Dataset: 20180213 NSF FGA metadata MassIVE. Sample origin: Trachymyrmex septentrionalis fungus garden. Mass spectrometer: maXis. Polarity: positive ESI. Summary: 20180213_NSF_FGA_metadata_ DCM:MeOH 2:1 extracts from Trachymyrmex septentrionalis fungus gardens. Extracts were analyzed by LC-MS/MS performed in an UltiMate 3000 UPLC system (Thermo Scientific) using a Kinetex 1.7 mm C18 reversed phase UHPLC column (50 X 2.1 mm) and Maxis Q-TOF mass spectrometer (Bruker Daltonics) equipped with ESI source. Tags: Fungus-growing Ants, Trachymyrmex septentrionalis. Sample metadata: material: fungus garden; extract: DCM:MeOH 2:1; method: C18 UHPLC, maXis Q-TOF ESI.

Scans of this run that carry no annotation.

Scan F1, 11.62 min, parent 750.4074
m/z, Abundance
523.237, 3
709.307, 5
709.381, 100
710.384, 34
710.495, 3
711.382, 48
712.384, 19
713.398, 4
713.474, 4

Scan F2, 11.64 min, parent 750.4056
m/z, Abundance
693.361, 3
709.378, 100
710.380, 42
711.379, 47
712.380, 13

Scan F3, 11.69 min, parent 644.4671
m/z, Abundance
163.985, 7
196.971, 9
197.995, 8
269.110, 11
283.255, 4
298.284, 10
331.207, 13
384.322, 5
441.313, 6
447.295, 7
467.966, 11
600.973, 7
627.475, 8
644.468, 100

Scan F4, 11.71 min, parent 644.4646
m/z, Abundance
356.999, 5
362.350, 4
405.036, 8
435.847, 5
476.371, 6
489.145, 3
516.358, 5
530.366, 7
557.925, 5
585.395, 8
640.933, 7
644.466, 100

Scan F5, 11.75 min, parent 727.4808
m/z, Abundance
166.084, 9
290.047, 8
291.125, 8
408.317, 9
427.262, 8
453.279, 8
495.004, 11
584.453, 3
608.516, 4
620.343, 5
643.399, 6
662.995, 6
685.429, 15
686.447, 6
686.956, 4
696.962, 7
709.273, 4
724.559, 6
724.643, 7
725.460, 8
725.563, 4
725.843, 6
727.480, 100

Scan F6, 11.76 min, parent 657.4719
m/z, Abundance
164.023, 13
389.330, 14
391.065, 9
577.567, 14
578.983, 5
592.028, 9
655.488, 10
655.921, 7
657.476, 100

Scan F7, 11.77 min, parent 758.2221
m/z, Abundance
147.063, 95
149.044, 28
167.055, 33
207.031, 27
221.084, 43
225.040, 45
226.041, 26
239.096, 70
241.079, 20
267.001, 20
281.048, 96
282.052, 39
299.059, 100
300.062, 50
301.056, 24
341.013, 46
342.010, 24
343.002, 21
355.066, 93
359.021, 45
360.028, 37
415.029, 36
417.028, 20
429.084, 55
430.090, 26
475.016, 42
503.099, 24
756.476, 21

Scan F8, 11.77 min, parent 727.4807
m/z, Abundance
178.030, 3
261.070, 5
389.913, 3
463.019, 3
561.471, 5
583.482, 6
623.363, 3
624.035, 5
656.250, 5
678.690, 3
685.431, 4
685.472, 6
686.446, 6
686.970, 3
704.464, 4
723.634, 4
725.338, 5
725.483, 4
725.622, 3
727.480, 100

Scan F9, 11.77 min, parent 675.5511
m/z, Abundance
145.004, 5
151.936, 11
447.267, 12
526.722, 14
564.428, 20
568.424, 5
588.931, 6
622.034, 5
671.525, 11
673.537, 9
673.587, 8
673.707, 8
675.551, 100

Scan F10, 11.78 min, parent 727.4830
m/z, Abundance
145.088, 5
235.237, 5
353.168, 3
461.062, 5
529.493, 4
547.343, 2
599.513, 4
685.426, 8
686.430, 4
704.488, 5
722.490, 3
723.535, 3
725.437, 3
725.476, 2
727.476, 100

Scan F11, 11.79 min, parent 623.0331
m/z, Abundance
191.965, 13
211.089, 11
229.921, 9
250.909, 10
289.944, 17
309.941, 13
311.295, 10
311.943, 10
336.945, 13
349.950, 9
351.961, 11
352.942, 9
353.955, 9
373.952, 12
393.978, 46
395.973, 18
413.976, 9
415.975, 17
475.994, 25
477.991, 42
478.997, 13
494.007, 11
540.002, 84
541.011, 10
558.014, 53
559.011, 9
621.424, 20
623.026, 100

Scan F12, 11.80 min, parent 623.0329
m/z, Abundance
188.005, 16
196.965, 10
226.978, 13
228.903, 14
250.972, 14
254.880, 14
274.911, 13
281.265, 14
290.914, 10
291.933, 9
292.936, 11
331.955, 16
333.948, 10
393.969, 21
413.916, 10
413.980, 12
455.988, 30
456.078, 12
475.983, 15
477.991, 30
540.006, 78
540.990, 31
541.034, 9
558.002, 30
559.026, 9
620.107, 10
620.354, 18
623.028, 100

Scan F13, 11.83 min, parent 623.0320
m/z, Abundance
129.987, 9
147.017, 10
150.963, 11
172.031, 11
188.003, 11
243.938, 9
246.832, 11
248.993, 10
274.900, 9
290.926, 15
291.943, 9
331.953, 20
393.964, 22
395.946, 11
396.954, 9
398.965, 11
413.970, 11
415.966, 17
455.974, 9
456.985, 10
457.972, 12
475.990, 9
520.040, 13
540.008, 85
541.013, 17
542.027, 10
558.013, 26
623.031, 100

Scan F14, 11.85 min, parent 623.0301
m/z, Abundance
164.095, 16
186.963, 16
247.967, 14
248.979, 13
267.935, 15
290.920, 13
291.940, 16
310.013, 13
330.019, 18
330.998, 12
349.960, 14
353.990, 14
393.963, 13
413.971, 34
415.959, 15
452.001, 11
455.981, 19
470.074, 12
476.011, 12
477.989, 17
533.278, 17
540.010, 100
541.010, 26
558.010, 27
559.006, 26
620.369, 15
620.416, 13
623.029, 72

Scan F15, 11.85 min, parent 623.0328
m/z, Abundance
185.990, 8
212.914, 6
245.928, 8
270.001, 9
287.949, 12
292.946, 7
316.947, 6
333.943, 11
343.025, 6
351.960, 10
393.970, 19
394.975, 6
413.985, 12
415.978, 6
444.192, 9
455.999, 15
475.994, 26
477.983, 35
478.957, 7
540.008, 100
541.018, 6
553.029, 7
557.896, 7
558.011, 22
574.366, 8
619.353, 8
620.404, 6
623.029, 40

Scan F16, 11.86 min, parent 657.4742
m/z, Abundance
157.117, 5
313.189, 4
387.260, 4
393.285, 3
447.301, 3
478.023, 6
516.348, 6
564.226, 3
616.940, 4
657.477, 100

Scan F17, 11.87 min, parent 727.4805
m/z, Abundance
112.996, 2
140.101, 2
255.063, 3
287.166, 3
390.961, 2
490.842, 2
533.306, 1
580.365, 3
676.339, 1
681.465, 1
685.423, 3
685.452, 3
686.437, 5
686.534, 3
687.438, 2
687.476, 2
719.098, 2
723.454, 2
723.610, 1
725.461, 1
725.794, 2
725.932, 2
727.483, 100

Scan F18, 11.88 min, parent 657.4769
m/z, Abundance
268.127, 4
287.068, 4
291.208, 3
329.189, 3
373.144, 3
389.247, 4
398.086, 5
418.254, 7
478.922, 4
516.839, 5
521.074, 5
653.427, 5
657.476, 100

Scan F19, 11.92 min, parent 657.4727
m/z, Abundance
116.965, 9
251.906, 4
254.962, 7
306.889, 6
323.303, 9
383.004, 6
505.316, 6
530.410, 5
553.052, 4
587.540, 8
588.177, 6
642.521, 6
654.421, 14
655.047, 9
655.158, 6
657.474, 100

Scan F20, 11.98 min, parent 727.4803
m/z, Abundance
174.101, 1
247.088, 1
296.176, 1
329.164, 1
466.508, 1
616.787, 1
644.411, 1
652.649, 1
685.430, 1
685.470, 1
686.408, 1
686.453, 1
696.570, 1
707.518, 1
719.794, 1
720.924, 1
725.141, 1
725.463, 1
727.481, 100

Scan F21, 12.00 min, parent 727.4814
m/z, Abundance
109.063, 1
235.099, 1
237.103, 1
254.007, 1
267.084, 1
384.036, 1
457.043, 1
515.058, 1
524.116, 1
574.884, 1
625.581, 1
643.382, 1
685.436, 2
686.444, 1
695.510, 1
696.593, 1
723.550, 1
727.481, 100

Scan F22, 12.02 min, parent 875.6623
m/z, Abundance
173.071, 7
316.122, 9
452.200, 7
453.205, 8
649.388, 9
687.540, 6
692.218, 11
716.970, 5
728.598, 4
730.482, 4
749.513, 7
761.503, 9
761.574, 6
763.535, 5
764.545, 6
805.367, 5
811.411, 5
812.301, 5
838.539, 9
869.100, 7
872.168, 9
872.703, 5
873.088, 7
873.169, 7
873.589, 5
873.673, 13
873.855, 9
875.660, 100

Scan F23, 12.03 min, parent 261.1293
m/z, Abundance
137.108, 4
149.071, 4
167.095, 4
190.111, 8
217.887, 6
219.126, 12
221.138, 4
261.131, 100

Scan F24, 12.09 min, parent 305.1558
m/z, Abundance
99.041, 7
251.915, 17
303.126, 10
305.152, 100

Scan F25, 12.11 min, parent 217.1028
m/z, Abundance
105.047, 10
138.970, 10
143.049, 14
148.050, 4
151.947, 13
158.070, 6
158.985, 8
161.101, 8
189.073, 9
217.104, 100

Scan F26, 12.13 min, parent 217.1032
m/z, Abundance
112.072, 4
134.925, 7
145.063, 6
176.090, 11
176.144, 8
189.101, 6
190.108, 5
201.110, 6
217.103, 100

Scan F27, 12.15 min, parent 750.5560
m/z, Abundance
106.965, 12
158.955, 11
173.075, 12
234.986, 11
257.083, 9
327.078, 18
399.152, 12
447.293, 11
453.173, 12
453.215, 25
454.228, 23
473.146, 15
493.241, 13
502.867, 11
513.357, 11
556.025, 11
579.360, 100
580.372, 33
692.618, 14
705.372, 10
705.438, 11
705.505, 86
706.501, 67
707.518, 19
711.505, 12
747.012, 11
747.062, 15
750.556, 10

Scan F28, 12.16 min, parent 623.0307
m/z, Abundance
156.096, 6
186.962, 8
206.969, 7
268.987, 12
289.932, 6
289.984, 11
290.921, 10
329.954, 8
351.957, 9
352.949, 9
371.016, 6
393.967, 17
395.971, 8
413.971, 18
414.982, 6
415.976, 8
455.987, 21
457.999, 8
458.039, 8
475.991, 18
477.991, 47
491.509, 7
540.002, 100
541.011, 24
558.013, 27
559.008, 7
621.412, 10
623.030, 100

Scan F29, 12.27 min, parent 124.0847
m/z, Abundance
106.063, 10
107.052, 6
108.065, 6
109.052, 10
109.073, 8
122.081, 8
124.086, 100

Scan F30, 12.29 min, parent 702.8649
m/z, Abundance
104.068, 5
133.090, 10
137.131, 8
177.170, 9
225.231, 8
226.950, 100
227.057, 7
227.952, 6
244.171, 9
247.149, 5
294.938, 17
296.862, 14
300.253, 9
306.276, 9
310.832, 6
362.923, 26
378.923, 6
423.241, 5
429.904, 6
430.916, 5
505.767, 7
543.760, 5
549.488, 7
559.476, 6
561.486, 76
562.487, 22
579.363, 5
654.038, 5

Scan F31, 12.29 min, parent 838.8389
m/z, Abundance
115.063, 11
135.107, 13
144.063, 12
146.977, 13
158.958, 12
226.950, 100
236.029, 16
243.939, 11
291.097, 11
294.929, 23
303.897, 10
352.894, 13
361.846, 13
362.928, 71
429.852, 11
430.853, 12
430.911, 30
479.875, 13
528.703, 11
536.806, 19
563.512, 10
568.892, 10
613.008, 10
668.386, 15
726.751, 11
741.440, 10
743.347, 10
821.018, 12

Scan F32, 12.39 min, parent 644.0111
m/z, Abundance
205.030, 10
220.865, 10
222.864, 12
249.027, 7
288.835, 20
296.835, 9
311.768, 13
315.023, 9
333.777, 13
334.081, 7
336.951, 9
338.833, 15
339.059, 9
340.800, 12
372.788, 10
373.000, 10
400.798, 13
406.764, 7
408.043, 12
437.452, 10
457.148, 6
458.238, 10
486.960, 11
528.167, 11
559.240, 16
622.034, 13
625.145, 8
644.005, 100

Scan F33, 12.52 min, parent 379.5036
m/z, Abundance
115.956, 100
116.940, 20
116.956, 19
146.904, 19
169.895, 16
186.903, 12
190.872, 15
203.969, 17
224.859, 11
227.920, 23
247.933, 25
269.933, 11
274.937, 15
276.807, 16
289.970, 13
292.929, 13
295.195, 13
314.851, 17
315.837, 12
317.951, 14
332.007, 20
346.693, 13
351.972, 17
353.958, 14
355.948, 16
371.989, 14
373.898, 12
377.947, 17

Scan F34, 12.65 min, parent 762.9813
m/z, Abundance
139.049, 6
246.863, 9
260.926, 6
282.897, 8
406.882, 6
443.944, 6
502.037, 6
519.997, 6
532.185, 6
540.008, 11
602.024, 31
603.027, 13
622.034, 11
655.936, 6
666.038, 7
675.932, 7
677.078, 8
677.960, 100
678.964, 14
687.621, 6
695.971, 49
697.972, 6
721.817, 6
721.956, 78
722.951, 20
725.943, 8
739.961, 32
740.951, 8

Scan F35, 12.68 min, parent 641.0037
m/z, Abundance
183.102, 16
204.886, 24
214.921, 68
250.941, 26
282.885, 33
284.918, 30
320.831, 21
322.859, 38
346.793, 31
428.734, 23
438.731, 16
456.803, 15
477.964, 35
497.804, 30
513.610, 16
541.653, 24
547.809, 29
561.718, 34
574.649, 24
595.849, 25
602.024, 100
603.034, 23
603.541, 15
622.009, 28
622.046, 27
623.591, 23
635.481, 14

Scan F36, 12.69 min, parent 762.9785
m/z, Abundance
202.105, 8
248.904, 13
289.939, 7
300.908, 7
334.856, 8
382.761, 7
477.982, 9
540.009, 15
564.033, 13
567.646, 9
581.998, 7
591.943, 7
602.024, 64
603.033, 8
637.972, 9
657.959, 9
677.971, 100
678.955, 8
695.976, 42
696.979, 19
701.955, 10
719.979, 7
721.958, 49
722.960, 13
723.953, 11
739.962, 24
740.966, 9
740.992, 10

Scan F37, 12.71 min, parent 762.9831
m/z, Abundance
210.915, 11
224.932, 10
268.933, 13
331.959, 13
393.970, 20
461.901, 12
467.899, 12
471.984, 12
517.984, 11
539.999, 17
541.014, 11
541.706, 11
564.022, 17
602.018, 57
622.029, 20
657.966, 15
675.958, 15
677.963, 100
678.945, 23
678.983, 16
693.967, 10
695.974, 68
696.991, 13
705.987, 26
721.953, 51
722.956, 15
739.950, 24
739.972, 25

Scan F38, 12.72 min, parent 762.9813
m/z, Abundance
173.982, 11
213.088, 15
264.967, 11
341.224, 11
345.822, 15
358.838, 16
427.000, 11
455.981, 22
481.935, 11
520.012, 14
531.709, 11
540.018, 11
540.981, 16
567.934, 11
602.015, 75
622.033, 44
637.690, 13
675.982, 13
677.959, 85
678.047, 13
678.994, 23
695.979, 58
696.970, 23
705.969, 11
721.953, 100
722.966, 38
739.943, 14
740.988, 11

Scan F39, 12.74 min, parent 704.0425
m/z, Abundance
115.977, 12
141.085, 9
174.899, 14
214.913, 12
248.899, 9
256.925, 7
267.915, 14
287.810, 8
373.396, 9
374.756, 7
385.338, 13
415.804, 9
427.771, 11
438.714, 7
467.137, 12
482.678, 10
495.826, 7
513.405, 12
551.940, 7
582.014, 11
585.641, 16
622.039, 20
625.252, 14
644.009, 100
645.010, 15
646.428, 8
695.021, 7
696.943, 7

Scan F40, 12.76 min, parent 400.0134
m/z, Abundance
98.986, 6
113.966, 6
115.958, 100
117.957, 27
131.976, 10
133.968, 34
151.976, 12
153.879, 6
157.969, 10
224.976, 6
227.923, 6
229.917, 12
247.926, 10
267.936, 9
277.966, 13
295.977, 9
298.969, 8
316.980, 7
328.989, 8
331.947, 16
333.954, 9
351.961, 6
355.956, 6
373.963, 10
375.957, 7
393.969, 23
394.967, 6
397.969, 13

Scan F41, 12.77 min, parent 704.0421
m/z, Abundance
240.906, 11
348.820, 11
380.908, 11
478.005, 11
496.795, 8
511.743, 8
523.826, 14
537.656, 8
544.622, 11
564.022, 8
565.670, 6
574.744, 11
588.628, 10
602.006, 11
608.149, 8
614.904, 12
621.998, 9
622.041, 8
625.641, 9
626.987, 5
639.941, 7
644.009, 100
645.000, 28
646.007, 11
679.980, 13
695.974, 5
696.958, 19
698.051, 11

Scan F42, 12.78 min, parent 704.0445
m/z, Abundance
318.787, 10
336.817, 8
352.816, 7
384.042, 5
412.847, 7
430.820, 8
442.302, 12
489.077, 9
511.906, 12
527.687, 13
537.079, 10
553.603, 12
558.013, 11
566.674, 11
602.034, 10
604.272, 8
605.770, 14
620.315, 11
622.040, 9
622.404, 17
643.948, 13
644.010, 100
644.332, 5
645.038, 23
650.692, 5

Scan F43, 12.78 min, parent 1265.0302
m/z, Abundance
248.896, 8
266.917, 6
337.107, 5
469.172, 5
482.785, 6
577.758, 6
598.655, 5
602.617, 7
606.840, 8
621.989, 6
622.033, 18
644.009, 100
644.123, 5
645.010, 18
646.016, 12
654.744, 7
705.999, 4
729.924, 7
739.980, 4
746.622, 6
856.468, 4
892.806, 7
911.512, 4
920.573, 4
1097.298, 5
1124.617, 4
1155.211, 5
1223.744, 4

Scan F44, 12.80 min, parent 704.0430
m/z, Abundance
191.941, 7
214.869, 9
413.977, 9
509.122, 6
517.852, 4
523.010, 10
525.940, 8
541.016, 7
566.989, 7
573.644, 11
601.651, 4
602.034, 14
610.855, 6
612.700, 10
622.034, 12
643.967, 15
644.013, 100
645.018, 21
685.992, 10

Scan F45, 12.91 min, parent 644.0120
m/z, Abundance
210.995, 35
302.818, 20
316.185, 14
327.160, 18
336.944, 17
350.948, 14
371.967, 29
391.962, 14
413.990, 38
415.701, 14
455.833, 25
517.958, 28
518.001, 24
537.991, 14
546.689, 18
555.959, 18
562.007, 34
581.996, 20
595.224, 29
599.938, 31
602.025, 100
603.023, 17
639.989, 23

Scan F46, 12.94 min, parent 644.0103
m/z, Abundance
214.916, 6
262.106, 9
273.808, 6
296.193, 8
344.810, 12
354.019, 9
370.804, 9
372.960, 6
374.961, 10
451.927, 13
464.715, 8
470.909, 6
491.703, 6
498.321, 11
514.765, 11
518.004, 9
540.015, 7
541.002, 7
557.631, 7
570.982, 8
601.905, 6
602.021, 36
603.033, 11
604.026, 8
619.960, 6
638.003, 8
639.972, 11
644.016, 100

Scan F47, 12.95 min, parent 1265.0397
m/z, Abundance
394.821, 4
404.766, 8
448.766, 7
454.858, 8
564.854, 14
576.591, 5
588.659, 5
614.662, 8
622.023, 12
643.947, 9
644.013, 100
644.893, 6
645.008, 20
645.055, 14
645.435, 5
645.739, 4
646.032, 10
646.205, 4
720.913, 7
726.555, 8
729.959, 7
811.026, 12
895.723, 7
994.545, 7
1117.738, 10
1167.335, 4
1183.686, 6

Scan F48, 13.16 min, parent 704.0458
m/z, Abundance
218.868, 6
351.994, 8
353.157, 7
455.990, 11
461.735, 9
504.676, 5
553.632, 13
555.691, 9
582.043, 20
602.031, 15
622.016, 9
623.032, 6
641.522, 14
644.005, 100
645.009, 12
646.024, 20
665.974, 15
666.014, 9
672.990, 8
685.953, 15
685.981, 19
700.598, 9

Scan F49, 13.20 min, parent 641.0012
m/z, Abundance
247.949, 16
299.989, 16
308.984, 26
312.986, 18
331.952, 10
415.817, 10
416.005, 13
428.840, 9
451.336, 15
466.683, 14
480.713, 8
540.009, 22
574.753, 17
576.915, 22
582.016, 15
599.964, 21
602.024, 100
602.113, 9
602.954, 11
603.028, 26
617.968, 15
619.974, 19
622.048, 11
640.996, 30

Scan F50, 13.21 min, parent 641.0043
m/z, Abundance
282.898, 13
310.985, 27
352.940, 26
353.112, 15
401.007, 19
446.758, 12
455.989, 16
469.818, 22
517.163, 13
540.011, 9
582.019, 21
602.024, 100
603.030, 17
604.018, 11

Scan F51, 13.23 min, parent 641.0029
m/z, Abundance
125.988, 19
259.974, 25
260.916, 13
326.867, 13
398.959, 13
518.025, 16
522.669, 17
522.723, 16
540.007, 33
550.032, 10
601.972, 23
602.022, 100
603.034, 40
622.021, 27
